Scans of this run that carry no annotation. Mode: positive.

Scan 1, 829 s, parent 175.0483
```text
picco 107.038: 39.2
picco 120.987: 43.3
picco 124.010: 44.3
picco 124.127: 37.1
picco 139.008: 96.9
picco 140.011: 34.0
picco 141.007: 46.4
picco 142.027: 40.2
picco 148.146: 41.2
picco 157.032: 64.9
picco 157.051: 52.6
picco 157.970: 39.2
picco 171.036: 37.1
picco 175.048: 100.0
```

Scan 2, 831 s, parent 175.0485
```text
picco 90.954: 21.0
picco 105.987: 38.6
picco 116.985: 47.1
picco 117.055: 14.3
picco 121.006: 26.9
picco 134.993: 21.0
picco 139.017: 42.0
picco 141.009: 31.1
picco 141.064: 31.9
picco 142.011: 27.7
picco 151.023: 31.1
picco 155.970: 37.0
picco 157.034: 100.0
picco 159.038: 41.2
```

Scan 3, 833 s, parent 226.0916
```text
picco 96.123: 39.4
picco 98.013: 49.0
picco 99.005: 100.0
picco 104.956: 50.0
picco 117.024: 50.0
picco 118.023: 40.4
picco 141.042: 39.4
picco 145.020: 41.4
picco 159.030: 50.0
picco 162.001: 46.1
picco 162.026: 47.1
picco 167.029: 63.5
picco 174.982: 51.9
picco 177.991: 42.3
```

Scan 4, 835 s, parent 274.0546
```text
picco 135.005: 68.1
picco 156.956: 37.9
picco 187.066: 37.9
picco 199.013: 100.0
picco 200.033: 41.4
picco 201.039: 58.6
picco 212.024: 32.8
picco 215.997: 34.5
picco 217.037: 69.8
picco 226.990: 38.8
picco 233.006: 44.0
picco 235.055: 74.1
picco 236.051: 32.8
picco 237.285: 37.9
```

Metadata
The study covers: Acropora, Porites
MS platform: maXis
This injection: method: maXis qTOF positive mode; setting: Vostok island; extract: 70% methanol; transect sample: D; material: coral or algae tissue disc
Dataset: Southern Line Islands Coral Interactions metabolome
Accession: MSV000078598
